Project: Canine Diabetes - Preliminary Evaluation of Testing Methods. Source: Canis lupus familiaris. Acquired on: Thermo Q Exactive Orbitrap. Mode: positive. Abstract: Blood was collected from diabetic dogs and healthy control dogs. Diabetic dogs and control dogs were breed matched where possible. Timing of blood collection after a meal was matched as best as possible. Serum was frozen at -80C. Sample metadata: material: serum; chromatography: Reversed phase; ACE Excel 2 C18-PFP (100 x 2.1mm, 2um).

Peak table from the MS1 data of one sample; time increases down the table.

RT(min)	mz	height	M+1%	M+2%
12.40	524.3728	7.7e4	96	-
12.41	380.2549	3.0e5	-	-
12.41	586.4515	1.6e5	-	-
12.41	149.0230	1.5e5	-	-
12.41	102.0628	1.2e5	-	-
12.41	163.1326	1.2e5	-	-
12.41	359.2390	9.4e4	-	-
12.41	111.0555	8.5e4	-	-
12.41	539.0485	8.0e4	-	-
12.41	453.3228	7.5e4	-	-
12.42	470.3499	3.7e5	59	-
12.42	272.2576	1.6e5	-	-
12.42	556.8966	1.5e5	52	-
12.44	191.1426	7.7e5	-	-
12.44	565.4098	3.4e5	55	-
12.44	461.8364	1.7e5	50	-
12.44	299.1247	1.3e5	-	-
12.44	472.8276	1.3e5	54	-
12.44	548.3834	7.8e4	-	-
12.45	660.4707	1.8e5	81	-
12.45	732.5459	1.7e5	29	-
12.45	213.1480	1.6e5	-	-
12.45	195.1376	8.5e4	-	-
12.45	509.6982	8.0e4	-	-
12.47	288.2888	1.2e5	-	-
12.47	567.8873	8.7e4	71	-
12.50	543.3965	3.2e5	63	-
12.50	545.8753	1.0e5	-	-
12.50	121.0509	7.5e4	-	-
12.51	448.8383	1.7e5	-	-
12.51	311.1847	1.3e5	-	-
12.51	534.8838	1.3e5	29	-
12.51	200.2005	9.8e4	-	-
12.52	92.5031	1.3e5	-	-
12.52	102.0647	9.3e4	-	-
12.52	84.0576	7.5e4	-	-
12.54	228.1195	5.8e5	-	-
12.54	257.6190	2.9e5	-	-
12.54	423.2953	2.2e5	-	-
12.54	638.4576	2.0e5	70	-
